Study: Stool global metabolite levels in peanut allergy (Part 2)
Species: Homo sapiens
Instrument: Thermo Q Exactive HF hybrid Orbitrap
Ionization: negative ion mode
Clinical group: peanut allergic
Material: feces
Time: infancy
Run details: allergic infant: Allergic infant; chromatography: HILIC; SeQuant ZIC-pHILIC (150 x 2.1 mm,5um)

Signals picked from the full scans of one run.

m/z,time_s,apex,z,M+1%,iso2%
111.0080,605,8.4e4,-,-,-
115.0757,605,8.3e4,-,-,-
115.0586,605,5.8e4,-,-,-
477.1826,605,5.6e4,-,-,-
501.2297,605,4.6e4,-,-,-
165.0763,605,4.4e4,-,-,-
327.0249,605,4.1e4,-,-,-
149.0125,605,4.1e4,-,-,-
125.8985,605,3.9e4,-,-,-
103.9980,605,3.9e4,-,-,-
154.9980,606,1.3e5,-,-,-
95.9792,606,7.8e4,-,-,-
190.0714,606,6.5e4,-,-,-
145.0614,606,4.2e4,-,-,-
400.1460,607,1.1e5,-,-,-
507.1932,607,8.3e4,1,28,-
134.9605,607,5.4e4,-,-,-
305.0812,607,5.4e4,-,-,-
390.1253,609,7.6e4,1,24,-
96.9859,609,5.9e4,-,-,-
91.0389,609,5.3e4,-,-,-
113.0235,609,5.1e4,-,-,-
134.8642,609,5.0e4,-,-,-
117.0185,609,4.8e4,-,-,-
195.8105,609,4.4e4,-,-,-
89.0388,609,4.4e4,-,-,-
94.9965,609,4.1e4,-,-,-
146.0817,610,3.0e5,-,-,-
418.1122,610,1.9e5,1,14,30
103.0392,610,8.0e4,-,-,-
129.0452,610,7.8e4,-,-,-
135.0656,610,7.7e4,-,-,-
134.9605,610,5.3e4,-,-,-
171.0657,610,4.9e4,-,-,-
208.9943,610,4.8e4,-,-,-
143.0345,610,4.6e4,-,-,-
89.0085,610,4.0e4,-,-,-
132.8671,612,8.6e4,-,-,-
128.9923,612,8.3e4,-,-,-
189.0403,612,6.4e4,-,-,-
92.0205,612,3.9e4,-,-,-
94.0289,613,7.9e4,-,-,-
308.0809,613,7.8e4,1,22,-
259.0938,613,3.9e4,-,-,-
302.1357,614,4.0e4,-,-,-
96.9858,616,7.9e4,-,-,-
264.0547,616,6.3e4,-,-,-
102.0733,616,4.2e4,-,-,-
232.0825,617,1.1e5,1,11,-
128.9915,617,6.8e4,-,-,-
129.0443,617,6.5e4,-,-,-
96.9512,617,6.3e4,-,-,-
113.0236,617,5.5e4,-,-,-
135.0656,618,6.5e4,-,-,-
115.0030,618,6.1e4,-,-,-
245.0431,618,5.0e4,-,-,-
151.0396,618,4.7e4,-,-,-
156.9426,618,4.5e4,-,-,-
184.0612,618,4.1e4,-,-,-
280.1037,620,8.4e4,-,-,-
281.0879,620,8.3e4,-,-,-
87.0077,620,8.2e4,-,-,-
216.0511,620,7.9e4,1,11,-
128.0348,620,7.4e4,-,-,-
164.0642,620,6.9e4,-,-,-
230.0668,620,6.3e4,-,-,-
119.0342,620,4.8e4,-,-,-
115.0587,620,4.7e4,-,-,-
134.8645,620,4.4e4,-,-,-
245.1141,622,2.0e5,1,11,-
129.0547,622,4.1e4,-,-,-
87.0078,624,1.2e5,-,-,-
373.1728,624,5.7e4,-,-,-
146.0454,624,4.1e4,-,-,-
214.0719,624,3.9e4,-,-,-
217.0481,625,2.4e5,-,-,-
103.0391,625,7.3e4,-,-,-
115.0757,625,7.2e4,-,-,-
219.0450,625,6.0e4,-,-,-
123.9013,628,1.1e5,-,-,-
133.0136,628,9.9e4,-,-,-
339.0933,628,9.6e4,1,16,-
175.0243,628,8.1e4,-,-,-
330.0806,628,7.5e4,-,-,-
175.0720,628,5.4e4,-,-,-
279.0509,628,4.4e4,-,-,-
445.1313,628,4.4e4,-,-,-
207.0506,629,1.5e5,1,8,-
87.0078,629,1.3e5,-,-,-
303.0392,629,9.4e4,1,11,-
291.0656,629,6.4e4,-,-,-
117.0184,629,4.6e4,-,-,-
103.9980,629,4.0e4,-,-,-
128.0347,631,7.2e4,-,-,-
125.8996,631,4.4e4,-,-,-
115.0029,632,3.1e5,1,4,-
237.0436,632,5.9e4,-,-,-
234.0439,632,5.3e4,-,-,-
115.0393,632,4.9e4,-,-,-
92.0206,632,4.1e4,-,-,-
378.1043,633,2.9e5,1,14,-
310.1144,633,1.9e5,1,10,-
93.0336,633,1.6e5,-,-,-
132.0661,633,4.8e4,-,-,-
117.0742,633,4.8e4,-,-,-
166.9569,633,4.5e4,-,-,-
152.0287,634,6.2e4,-,-,-
203.0560,634,5.9e4,-,-,-
174.0403,636,3.1e5,-,-,-
165.0777,636,3.0e5,1,5,-
154.0270,636,1.0e5,-,-,-
101.0599,636,6.2e4,-,-,-
366.1055,636,5.8e4,-,-,-
181.1145,636,4.8e4,-,-,-
159.0656,636,4.5e4,-,-,-
187.0220,637,1.0e5,-,-,-
232.1018,637,8.1e4,-,-,-
115.0757,637,7.5e4,-,-,-
111.0191,637,6.4e4,-,-,-
75.0076,637,6.4e4,-,-,-
187.0606,637,5.0e4,-,-,-
174.9855,637,4.2e4,-,-,-
331.0880,638,2.9e5,1,10,-
244.0672,638,2.3e5,1,8,-
229.0827,638,9.4e4,-,-,-
339.0739,638,9.1e4,-,-,-
354.1091,638,9.0e4,-,-,-
103.0392,638,7.3e4,-,-,-
80.0107,638,6.9e4,-,-,-
349.1438,638,5.3e4,-,-,-
129.0550,638,4.9e4,-,-,-
493.1776,638,4.6e4,-,-,-
263.0706,638,4.4e4,-,-,-
249.0224,638,4.1e4,-,-,-
173.0074,638,3.9e4,-,-,-
300.3516,639,1.2e5,-,-,-
117.0549,639,1.1e5,-,-,-
134.9604,639,8.1e4,-,-,-
142.0503,639,6.7e4,-,-,-
375.1143,639,6.5e4,-,-,-
115.0393,639,6.2e4,-,-,-
353.0705,639,5.9e4,-,-,-
91.0390,639,5.3e4,-,-,-
117.0744,639,5.1e4,-,-,-
151.0393,639,5.0e4,-,-,-
133.0500,639,4.5e4,-,-,-
164.5383,639,4.1e4,-,-,-
98.9660,639,3.9e4,-,-,-
201.1241,641,1.5e5,1,13,-
203.0530,641,1.1e5,-,-,-
95.9792,641,7.3e4,-,-,-
189.0875,641,6.1e4,-,-,-
343.0881,641,4.1e4,-,-,-
205.0824,642,1.1e5,-,-,-
115.0505,642,6.9e4,-,-,-
135.0656,642,6.0e4,-,-,-
181.0268,642,5.7e4,-,-,-
548.1835,644,1.3e5,1,26,-
250.0930,644,8.2e4,-,-,-
147.0292,644,7.1e4,-,-,-
128.0345,644,5.0e4,-,-,-
145.0613,644,4.1e4,-,-,-
762.3521,644,4.0e4,-,-,-
191.0191,645,1.2e5,-,-,-
357.1402,645,1.1e5,-,-,-
133.0136,645,7.5e4,-,-,-
287.0708,645,6.2e4,-,-,-
134.9605,645,5.8e4,-,-,-
153.0164,645,5.0e4,-,-,-
98.0239,645,4.2e4,-,-,-
357.1036,645,4.1e4,-,-,-
178.0366,647,1.8e5,1,13,-
176.0559,647,1.4e5,-,-,-
353.0896,647,1.1e5,1,14,-
103.0392,647,8.0e4,-,-,-
175.0198,647,6.4e4,-,-,-
96.9765,647,4.4e4,-,-,-
369.1204,648,9.7e4,-,-,-
207.0330,648,8.5e4,-,-,-
233.0664,648,8.4e4,-,-,-
101.0599,648,6.0e4,-,-,-
128.0710,648,4.3e4,-,-,-
355.1245,650,1.9e5,1,15,-
300.1301,650,1.4e5,1,13,-
215.0324,650,1.2e5,-,-,-
284.1250,650,9.2e4,1,9,-
123.9014,650,7.2e4,-,-,-
175.1029,650,6.5e4,-,-,-
189.0764,650,6.4e4,-,-,-
201.0070,650,5.5e4,-,-,-
94.9961,650,4.6e4,-,-,-
206.0664,650,4.3e4,-,-,-
491.1621,650,4.2e4,-,-,-
119.0341,651,1.8e5,-,-,-
118.0733,651,1.2e5,-,-,-
255.0720,651,9.0e4,-,-,-
344.1560,651,8.9e4,-,-,-
275.1249,651,8.1e4,-,-,-
288.1201,651,7.0e4,-,-,-
209.0662,651,6.9e4,-,-,-
